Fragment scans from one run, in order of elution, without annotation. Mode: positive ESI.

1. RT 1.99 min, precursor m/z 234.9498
107.087(51),
122.980(63),
152.951(46),
156.999(61),
168.970(50),
185.904(47),
191.936(54),
194.923(48),
198.931(100),
234.951(51)

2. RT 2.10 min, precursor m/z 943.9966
175.031(28),
305.038(25),
343.271(25),
709.719(25),
722.635(24),
779.350(35),
780.684(25),
789.820(53),
857.587(37),
943.984(100)

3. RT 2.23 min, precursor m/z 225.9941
104.961(100),
110.862(65),
115.054(49),
120.959(52),
122.969(49),
138.964(50),
156.976(73),
165.104(58),
184.970(93),
185.972(51)

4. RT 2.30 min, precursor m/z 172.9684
106.965(72),
106.996(40),
116.932(43),
131.089(41),
132.909(50),
133.978(39),
134.940(38),
138.954(68),
138.970(38),
156.964(100)

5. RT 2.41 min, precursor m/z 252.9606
168.924(39),
171.101(41),
177.913(46),
178.003(41),
198.932(100),
199.937(48),
216.892(36),
216.937(76),
226.026(37),
234.946(70)

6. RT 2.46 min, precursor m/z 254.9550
116.936(44),
124.004(42),
125.093(38),
197.099(36),
198.927(84),
199.927(36),
216.939(100),
217.931(45),
234.948(73),
236.929(52)

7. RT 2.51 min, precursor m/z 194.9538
100.957(96),
106.070(12),
106.949(46),
109.944(65),
116.936(54),
120.956(51),
138.954(100),
156.969(64),
158.971(23),
174.979(69)

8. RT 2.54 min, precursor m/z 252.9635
56.074(40),
138.963(28),
158.926(27),
198.909(29),
198.932(100),
200.928(33),
216.949(36),
234.947(69),
235.797(28),
235.938(31)

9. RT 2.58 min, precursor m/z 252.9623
115.961(40),
117.039(36),
158.923(36),
180.925(39),
190.983(39),
198.930(59),
216.942(55),
234.949(100),
235.955(39),
236.957(45)

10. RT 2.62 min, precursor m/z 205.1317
116.931(43),
120.951(40),
131.086(43),
138.962(100),
139.965(41),
140.954(49),
174.985(49),
176.937(44),
178.936(53),
196.945(55)

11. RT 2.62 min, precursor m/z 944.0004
277.136(31),
584.690(19),
692.683(28),
738.843(21),
753.632(17),
772.683(23),
816.644(21),
818.596(23),
833.773(19),
943.997(100)

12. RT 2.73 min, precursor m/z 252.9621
55.943(22),
157.097(22),
175.126(24),
195.919(35),
198.927(32),
199.940(23),
205.922(25),
216.941(33),
217.931(28),
234.949(100)

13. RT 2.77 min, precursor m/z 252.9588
105.077(34),
173.929(38),
194.909(35),
196.945(39),
198.923(57),
201.923(39),
216.934(65),
234.951(100),
235.948(36),
236.948(35)

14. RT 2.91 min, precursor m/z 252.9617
120.951(53),
131.091(59),
163.840(60),
187.925(44),
199.914(40),
216.928(43),
234.951(100),
235.951(40),
236.945(40),
239.944(53)

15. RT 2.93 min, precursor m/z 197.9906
61.026(41),
105.067(35),
120.953(55),
126.943(36),
135.955(36),
138.951(100),
150.951(33),
159.958(63),
174.970(73),
176.982(39)

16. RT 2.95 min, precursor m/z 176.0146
120.945(61),
122.948(46),
134.942(53),
134.984(51),
136.976(45),
138.955(100),
139.950(54),
140.955(46),
156.963(97),
158.975(49)

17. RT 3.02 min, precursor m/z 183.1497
97.975(57),
101.951(48),
106.965(49),
112.956(41),
115.056(47),
116.971(100),
120.949(60),
133.973(57),
142.991(42),
156.969(44)

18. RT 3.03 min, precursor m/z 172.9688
106.969(47),
116.931(33),
120.940(35),
127.947(32),
130.006(29),
132.008(36),
134.989(29),
144.962(40),
148.014(33),
156.963(100)

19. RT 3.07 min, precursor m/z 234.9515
115.966(63),
136.975(57),
156.974(55),
166.126(100),
170.934(52),
177.915(60),
182.912(63),
194.953(83),
209.945(56),
210.934(54)

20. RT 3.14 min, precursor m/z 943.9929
55.972(6),
209.894(6),
341.389(5),
670.770(43),
687.727(27),
714.817(32),
751.766(33),
815.679(22),
943.993(100)

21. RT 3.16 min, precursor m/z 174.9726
115.970(50),
118.964(33),
120.938(42),
122.938(39),
138.951(64),
140.962(35),
142.985(46),
156.962(100),
157.962(43),
158.970(48)

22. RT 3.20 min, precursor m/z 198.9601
84.967(39),
98.975(28),
122.963(30),
138.954(41),
140.968(38),
157.964(54),
158.970(38),
163.037(33),
172.871(37),
174.975(100)

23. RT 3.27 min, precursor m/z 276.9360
113.966(45),
116.932(46),
167.074(53),
170.947(47),
185.926(49),
198.934(100),
216.904(55),
216.936(52),
233.961(51),
234.955(48)

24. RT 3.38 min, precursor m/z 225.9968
101.955(52),
116.940(45),
119.083(49),
122.966(59),
131.004(51),
138.965(59),
156.977(100),
166.958(45),
174.984(92),
176.940(46)

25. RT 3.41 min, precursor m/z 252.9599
145.103(26),
159.076(27),
167.035(26),
183.912(29),
195.925(25),
198.929(100),
216.935(32),
217.945(32),
234.944(49),
236.938(38)

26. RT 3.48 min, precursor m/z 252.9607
181.888(28),
190.953(47),
198.931(46),
199.918(30),
200.940(30),
216.928(32),
216.974(34),
234.945(100),
235.945(41),
236.930(32)

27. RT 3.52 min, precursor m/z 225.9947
104.958(66),
120.951(72),
121.100(42),
128.976(50),
130.963(41),
138.963(100),
148.953(77),
156.974(35),
174.982(39),
192.874(44)

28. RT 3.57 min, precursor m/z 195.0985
99.981(39),
135.962(48),
138.950(100),
156.974(45),
174.980(49),
177.830(6),
192.985(48)

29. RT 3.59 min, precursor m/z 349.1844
131.073(30),
205.100(33),
220.119(38),
233.900(34),
234.866(36),
291.128(33),
293.176(34),
321.370(45),
347.176(34),
349.184(100)

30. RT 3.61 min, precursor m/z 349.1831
96.958(25),
120.080(24),
203.919(29),
219.043(24),
261.940(25),
282.935(24),
314.867(26),
331.127(24),
347.358(23),
349.184(100)

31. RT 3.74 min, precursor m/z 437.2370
197.166(24),
226.149(26),
299.919(29),
306.347(23),
318.828(25),
326.184(29),
326.881(27),
348.164(25),
435.218(35),
437.235(100)

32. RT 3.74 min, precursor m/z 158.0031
97.961(58),
115.967(66),
117.074(60),
120.080(53),
133.983(60),
134.957(60),
134.989(62),
142.068(96),
142.985(100),
143.087(57)

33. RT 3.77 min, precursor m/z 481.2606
137.132(87),
166.088(97),
238.132(87),
309.210(100),
371.370(71),
394.851(68),
398.136(63),
400.925(68),
424.324(81),
444.252(65)

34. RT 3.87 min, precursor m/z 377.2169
159.033(36),
208.018(33),
238.903(31),
253.907(37),
262.872(32),
270.160(34),
282.005(35),
329.896(43),
354.127(34),
377.217(100)

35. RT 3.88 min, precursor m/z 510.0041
247.069(93),
284.215(96),
323.124(82),
368.063(86),
373.840(82),
377.675(100),
399.491(91),
412.799(96),
486.683(86),
491.176(88)

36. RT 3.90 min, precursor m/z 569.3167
314.930(24),
324.173(21),
388.284(23),
394.411(22),
450.123(21),
453.143(25),
466.106(24),
501.370(23),
565.670(22),
569.312(100)

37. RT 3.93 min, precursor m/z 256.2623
106.078(45),
112.916(47),
172.936(55),
186.918(50),
201.943(45),
210.073(43),
210.145(55),
234.942(100),
239.085(44),
252.976(45)

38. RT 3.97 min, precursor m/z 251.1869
128.062(40),
130.068(40),
137.897(38),
142.032(38),
198.928(59),
200.929(46),
206.929(43),
212.918(40),
216.939(100),
234.948(45)

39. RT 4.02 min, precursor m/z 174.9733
90.905(39),
97.958(44),
100.939(39),
116.951(55),
116.970(38),
134.938(38),
138.953(80),
147.095(54),
156.960(61),
174.971(100)

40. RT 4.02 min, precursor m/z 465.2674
158.081(18),
237.165(20),
271.139(21),
296.248(17),
337.256(20),
351.868(17),
366.835(17),
380.908(17),
463.263(20),
465.266(100)

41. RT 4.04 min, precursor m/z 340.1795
163.011(40),
166.896(37),
203.090(40),
205.134(45),
258.152(40),
271.158(39),
294.914(40),
313.885(55),
337.681(38),
340.177(100)

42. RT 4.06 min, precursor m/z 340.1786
110.970(81),
234.957(85),
244.980(94),
245.058(94),
256.830(85),
256.894(89),
267.949(89),
272.914(100),
285.130(100),
311.864(91)

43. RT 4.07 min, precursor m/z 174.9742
59.082(41),
79.906(74),
120.951(47),
124.970(63),
138.950(61),
140.945(63),
155.005(83),
156.962(100),
157.958(63),
158.973(54)

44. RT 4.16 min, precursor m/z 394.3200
152.143(15),
163.945(4),
170.154(54),
171.154(7),
195.150(4),
205.128(7),
212.071(4),
212.175(100),
213.177(14),
214.193(24)

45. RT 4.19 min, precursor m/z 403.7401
104.054(67),
133.087(69),
145.089(87),
175.092(100),
205.133(67),
221.107(77),
232.069(74),
270.108(66),
370.025(67),
382.846(70)

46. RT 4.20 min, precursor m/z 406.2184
124.084(12),
135.047(13),
303.875(11),
306.953(14),
316.051(12),
330.356(13),
334.110(15),
336.191(18),
373.359(14),
406.220(100)

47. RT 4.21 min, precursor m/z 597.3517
300.156(96),
446.785(76),
468.421(98),
469.861(76),
490.700(80),
505.268(80),
528.974(100),
555.084(80),
562.329(87),
595.327(83)

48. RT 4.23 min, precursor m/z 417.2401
131.086(51),
133.087(100),
166.087(59),
177.111(51),
179.075(61),
212.178(53),
244.946(69),
363.852(56),
366.400(54),
397.108(62)

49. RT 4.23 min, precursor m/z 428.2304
187.073(13),
212.171(12),
223.156(15),
277.955(18),
343.872(14),
343.987(13),
361.286(13),
380.896(15),
386.847(13),
428.228(100)

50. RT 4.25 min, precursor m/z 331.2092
137.101(24),
197.101(23),
209.056(23),
215.905(21),
244.862(24),
267.924(27),
269.931(21),
282.891(22),
319.884(23),
331.210(100)

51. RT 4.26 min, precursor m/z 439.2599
133.087(63),
144.078(100),
177.104(45),
179.091(43),
292.839(55),
345.091(48),
373.086(44),
374.368(44),
406.215(47),
417.846(45)

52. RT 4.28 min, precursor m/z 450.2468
102.070(12),
111.073(13),
193.082(12),
255.993(11),
347.881(13),
397.926(12),
434.191(13),
436.392(11),
447.227(12),
450.246(100)

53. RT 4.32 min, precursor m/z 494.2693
146.093(21),
167.094(21),
299.160(21),
305.121(23),
329.242(22),
348.430(23),
401.845(27),
420.837(29),
454.207(21),
494.268(100)

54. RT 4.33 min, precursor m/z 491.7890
102.068(57),
177.112(55),
188.101(100),
336.833(47),
368.227(54),
370.986(54),
388.034(51),
429.863(45),
434.921(47),
489.347(45)

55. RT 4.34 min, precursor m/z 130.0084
98.973(26),
104.904(27),
116.931(100),
120.927(32)

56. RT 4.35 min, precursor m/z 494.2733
131.963(54),
133.089(100),
251.165(59),
348.854(61),
360.874(52),
390.909(49),
395.840(60),
413.366(51),
430.859(57),
459.875(58)

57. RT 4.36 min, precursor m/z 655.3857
120.093(34),
183.133(33),
298.046(23),
328.178(31),
364.912(43),
443.836(26),
487.874(31),
531.307(27),
591.148(28),
655.388(100)

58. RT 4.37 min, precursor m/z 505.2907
144.077(90),
166.090(100),
290.905(83),
370.868(95),
376.222(72),
377.173(72),
381.938(87),
425.907(72),
437.132(97),
439.436(92)

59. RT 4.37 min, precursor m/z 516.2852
299.164(39),
393.807(41),
404.179(43),
405.866(42),
418.330(43),
419.434(44),
473.916(44),
497.477(63),
511.786(40),
516.284(100)

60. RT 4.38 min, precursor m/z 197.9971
105.071(41),
106.994(40),
110.956(39),
122.945(37),
134.944(37),
138.954(100),
140.969(37),
156.967(71),
174.973(98),
176.984(74)

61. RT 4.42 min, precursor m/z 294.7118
152.029(31),
153.994(34),
179.075(33),
183.138(33),
206.150(100),
214.991(31),
227.143(40),
235.141(32),
261.930(33),
292.976(36)

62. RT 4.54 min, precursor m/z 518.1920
219.034(45),
231.091(100),
304.114(58),
317.053(57),
319.282(49),
368.117(55),
406.800(52),
437.273(46),
445.822(55),
506.244(62)

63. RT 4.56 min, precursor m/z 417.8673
219.105(35),
289.887(39),
291.889(36),
309.125(35),
344.881(35),
355.782(72),
357.783(100),
360.085(38),
360.874(39),
374.805(48)

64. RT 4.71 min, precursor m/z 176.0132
96.940(91),
105.065(85),
110.075(91),
116.934(91),
128.057(83),
129.077(85),
131.050(92),
136.952(100),
140.950(77),
156.961(79)

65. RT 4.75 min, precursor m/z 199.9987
106.992(93),
129.068(43),
133.106(40),
138.965(87),
139.969(39),
142.063(50),
156.966(100),
158.971(50),
171.104(43),
174.975(85)

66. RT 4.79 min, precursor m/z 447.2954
280.090(13),
306.092(15),
310.924(13),
314.214(14),
323.898(13),
361.945(14),
385.838(14),
412.282(19),
445.264(15),
447.292(100)

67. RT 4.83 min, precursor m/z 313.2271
169.061(27),
184.111(31),
196.914(30),
211.135(42),
240.169(35),
268.203(56),
277.892(33),
279.131(32),
284.960(29),
313.225(100)

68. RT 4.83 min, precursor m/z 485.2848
131.107(59),
337.234(58),
372.790(60),
386.855(67),
392.749(74),
408.435(63),
412.286(63),
413.279(100),
418.000(60),
455.867(65)

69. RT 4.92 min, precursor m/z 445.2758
195.062(36),
197.133(29),
219.025(40),
231.108(31),
233.037(28),
335.129(28),
339.099(29),
348.416(33),
395.057(38),
445.276(100)

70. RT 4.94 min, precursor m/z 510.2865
123.080(31),
193.052(36),
205.135(34),
236.158(46),
256.847(33),
294.883(40),
359.964(32),
454.232(32),
477.259(33),
510.285(100)

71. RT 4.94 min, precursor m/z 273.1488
145.106(57),
160.074(57),
189.115(71),
191.932(56),
198.931(74),
238.925(59),
241.950(64),
244.928(62),
253.140(100),
262.134(57)

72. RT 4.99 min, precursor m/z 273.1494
105.069(100),
137.094(67),
147.115(62),
172.996(65),
205.137(74),
218.098(67),
223.076(67),
244.125(71),
246.234(76),
258.226(72)

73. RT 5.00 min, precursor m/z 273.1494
121.105(54),
169.107(53),
190.933(53),
198.931(83),
214.127(55),
229.037(49),
235.129(100),
239.830(54),
244.132(50),
247.144(62)

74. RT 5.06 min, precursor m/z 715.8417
276.884(41),
278.882(73),
280.884(51),
292.879(68),
294.881(41),
359.919(77),
361.923(100),
380.947(34),
422.935(50),
715.848(48)

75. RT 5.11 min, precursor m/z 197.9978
117.950(35),
120.957(32),
138.951(61),
138.966(100),
157.974(35),
158.968(34),
161.090(37),
161.981(36),
174.981(65),
194.909(34)

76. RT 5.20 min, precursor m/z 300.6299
117.069(57),
131.002(54),
194.900(57),
205.132(57),
206.900(61),
244.132(100),
252.888(54),
253.142(61),
262.153(55),
290.113(56)

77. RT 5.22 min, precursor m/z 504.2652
113.102(32),
178.083(38),
208.044(32),
238.968(31),
279.221(32),
291.163(31),
403.180(32),
495.248(33),
496.990(35),
504.260(100)

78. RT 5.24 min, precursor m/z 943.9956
135.058(54),
250.179(36),
298.160(43),
420.821(42),
422.268(35),
552.279(41),
747.510(51),
806.056(41),
915.320(43),
944.008(100)

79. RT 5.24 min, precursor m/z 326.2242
164.925(50),
189.093(100),
202.101(49),
221.062(43),
222.126(42),
229.098(43),
249.871(44),
270.137(40),
276.875(43),
281.230(40)

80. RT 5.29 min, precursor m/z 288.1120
120.152(48),
135.047(44),
145.116(48),
146.975(51),
166.956(45),
183.069(73),
201.078(100),
209.125(48),
216.942(49),
219.093(42)

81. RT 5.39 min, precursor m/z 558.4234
117.089(100),
227.167(67),
331.184(61),
350.268(60),
375.331(60),
439.857(56),
465.766(65),
486.968(59),
506.974(88),
547.228(77)

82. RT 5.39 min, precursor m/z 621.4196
159.046(20),
247.131(22),
294.251(25),
313.124(20),
339.179(23),
438.073(19),
463.428(23),
465.255(22),
478.772(19),
621.421(100)

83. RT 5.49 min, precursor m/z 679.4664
151.118(43),
267.116(64),
284.873(43),
329.224(63),
514.847(44),
517.506(53),
520.880(43),
528.887(45),
638.904(46),
679.464(100)

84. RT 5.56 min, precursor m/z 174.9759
96.999(67),
103.057(49),
115.957(54),
135.957(51),
138.950(60),
139.957(47),
152.957(100),
156.963(92),
160.109(52),
162.917(47)

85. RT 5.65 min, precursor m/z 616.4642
117.091(100),
118.095(43),
175.128(72),
176.131(46),
233.174(39),
295.160(45),
296.115(42),
357.260(41),
419.316(60),
507.010(42)

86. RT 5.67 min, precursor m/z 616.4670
142.937(100),
167.069(87),
175.131(92),
233.091(83),
261.161(83),
321.149(87),
448.208(81),
466.781(83),
567.006(87),
570.105(83)

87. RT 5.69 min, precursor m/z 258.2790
101.955(42),
119.072(43),
124.057(55),
132.084(51),
133.095(53),
146.091(53),
147.102(81),
225.075(42),
234.945(100),
252.979(53)

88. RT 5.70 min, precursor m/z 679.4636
241.157(75),
311.141(88),
382.070(79),
437.175(95),
439.077(93),
439.832(100),
464.788(80),
485.494(84),
534.357(79),
631.185(80)

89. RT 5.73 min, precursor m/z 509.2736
106.047(26),
135.114(25),
245.152(28),
271.031(29),
327.280(31),
383.180(27),
419.421(27),
488.322(30),
507.308(26),
509.274(100)

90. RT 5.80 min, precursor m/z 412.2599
183.044(46),
201.055(44),
211.075(46),
212.081(19),
215.070(40),
225.091(27),
229.089(58),
243.102(24),
274.123(23),
285.147(100)

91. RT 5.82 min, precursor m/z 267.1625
98.985(100),
101.949(59),
107.085(47),
124.013(56),
132.007(42),
136.934(48),
187.008(50),
217.952(43),
225.144(42),
239.939(47)

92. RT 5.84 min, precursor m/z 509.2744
147.040(29),
273.161(30),
277.173(28),
288.080(26),
317.666(27),
322.270(27),
345.154(29),
421.850(29),
507.257(41),
509.272(100)

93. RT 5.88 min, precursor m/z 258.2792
115.041(87),
122.108(95),
146.093(100),
192.952(84),
196.002(84),
198.919(93),
222.951(82),
234.939(79),
236.954(85),
238.067(82)

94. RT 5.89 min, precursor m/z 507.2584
121.085(9),
167.005(9),
195.001(9),
249.119(10),
280.083(10),
325.156(9),
395.238(9),
441.881(9),
505.333(14),
507.258(100)

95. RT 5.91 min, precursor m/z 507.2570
134.047(33),
134.065(30),
207.135(28),
211.188(28),
323.174(30),
400.777(32),
505.262(30),
505.304(35),
505.337(73),
507.263(100)

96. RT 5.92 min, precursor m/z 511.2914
221.127(29),
251.008(25),
263.059(25),
267.904(24),
295.156(24),
353.034(29),
413.876(29),
427.506(28),
509.275(100),
511.288(49)

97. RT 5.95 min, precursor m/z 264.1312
98.986(90),
110.016(58),
119.085(46),
131.001(100),
149.038(61),
156.034(76),
170.994(43),
175.055(47),
191.024(43),
253.917(43)

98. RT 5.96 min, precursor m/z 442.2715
199.041(47),
241.081(64),
245.116(54),
247.096(71),
255.101(50),
262.102(39),
273.115(39),
299.129(59),
314.144(42),
315.158(100)

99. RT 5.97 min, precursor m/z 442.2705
127.003(42),
154.134(41),
230.056(42),
235.116(41),
246.088(58),
258.088(68),
314.153(54),
315.158(100),
316.162(42),
328.881(42)

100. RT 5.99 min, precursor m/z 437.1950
156.038(15),
241.158(14),
243.068(15),
263.117(24),
285.240(14),
297.020(15),
303.125(14),
340.191(16),
435.260(17),
437.195(100)

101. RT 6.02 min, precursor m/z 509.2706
163.113(16),
184.074(14),
215.084(14),
266.814(14),
331.101(14),
347.208(16),
385.041(14),
415.048(13),
507.326(20),
509.272(100)

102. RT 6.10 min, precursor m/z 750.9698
120.084(27),
205.132(26),
220.107(34),
410.288(26),
412.276(26),
511.416(27),
554.783(32),
632.116(27),
658.951(34),
750.963(100)

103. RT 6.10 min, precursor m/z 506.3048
188.089(75),
235.206(71),
250.119(69),
319.215(73),
327.252(70),
346.168(77),
380.896(69),
424.290(70),
491.190(71),
504.338(100)

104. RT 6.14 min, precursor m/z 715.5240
117.090(75),
157.117(37),
175.130(100),
233.172(41),
267.217(39),
289.169(37),
321.210(37),
351.245(48),
373.198(36),
408.806(36)

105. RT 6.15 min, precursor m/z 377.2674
111.042(43),
138.091(38),
157.102(38),
228.080(42),
267.222(40),
319.194(42),
325.892(41),
347.176(40),
361.234(100),
375.216(45)

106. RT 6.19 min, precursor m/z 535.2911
104.109(45),
147.028(41),
234.147(41),
279.141(46),
290.219(40),
296.989(41),
315.223(41),
324.052(41),
347.840(42),
535.286(100)

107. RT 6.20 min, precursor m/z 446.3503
111.063(19),
116.072(23),
215.011(19),
236.146(52),
247.222(19),
264.125(20),
329.154(20),
333.056(22),
384.326(24),
446.351(100)

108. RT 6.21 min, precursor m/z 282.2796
81.931(38),
101.953(42),
103.053(38),
107.083(38),
121.099(37),
154.023(39),
154.083(38),
183.117(40),
185.898(40),
224.127(100)

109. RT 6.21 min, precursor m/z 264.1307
98.985(77),
131.004(100),
156.036(89),
158.028(59),
167.020(88),
182.990(59),
191.024(72),
210.058(61),
234.881(64),
261.945(77)

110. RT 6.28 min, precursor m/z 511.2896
97.068(3),
123.122(4),
135.119(3),
156.037(7),
161.134(3),
171.118(4),
242.281(5),
264.133(4),
267.130(3),
511.288(100)

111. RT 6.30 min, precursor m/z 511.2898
163.110(5),
184.071(5),
213.078(5),
220.930(5),
235.135(6),
243.205(5),
254.288(5),
340.316(5),
397.434(5),
511.288(100)

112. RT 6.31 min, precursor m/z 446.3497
160.037(16),
162.106(15),
184.074(23),
215.961(16),
223.907(15),
236.148(40),
368.400(15),
404.825(16),
428.331(22),
446.348(100)

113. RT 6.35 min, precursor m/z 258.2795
112.990(81),
143.082(50),
171.100(74),
177.926(56),
198.922(76),
201.078(49),
210.976(48),
246.912(50),
256.202(100),
256.298(77)

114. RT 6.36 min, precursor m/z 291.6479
95.087(44),
112.078(41),
130.073(40),
167.115(39),
179.059(37),
203.085(45),
219.078(41),
235.094(44),
249.186(100),
257.114(38)

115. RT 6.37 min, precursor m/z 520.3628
104.107(18),
147.083(11),
168.957(11),
184.072(44),
185.077(11),
236.149(16),
293.061(12),
305.132(16),
497.256(13),
520.362(100)

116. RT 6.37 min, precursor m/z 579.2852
163.113(32),
165.094(31),
169.045(32),
173.077(33),
228.950(36),
262.098(31),
353.261(100),
354.271(87),
365.289(32),
396.275(30)

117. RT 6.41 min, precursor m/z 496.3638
104.133(19),
153.049(26),
155.142(20),
184.072(100),
185.075(32),
221.151(18),
268.938(20),
348.178(18),
382.164(20),
496.360(75)

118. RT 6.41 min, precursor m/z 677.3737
142.942(37),
194.109(28),
293.058(28),
396.173(28),
407.238(30),
413.265(27),
473.427(30),
577.242(28),
672.772(32),
677.376(100)

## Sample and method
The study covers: Acropora, Porites
Mass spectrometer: maXis
Preparation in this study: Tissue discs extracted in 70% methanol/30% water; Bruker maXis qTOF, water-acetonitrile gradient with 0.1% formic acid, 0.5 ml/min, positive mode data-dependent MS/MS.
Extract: 70% methanol
Material: coral or algae tissue disc
Health: black reef (iron enriched)
Method: maXis qTOF positive mode
Dataset: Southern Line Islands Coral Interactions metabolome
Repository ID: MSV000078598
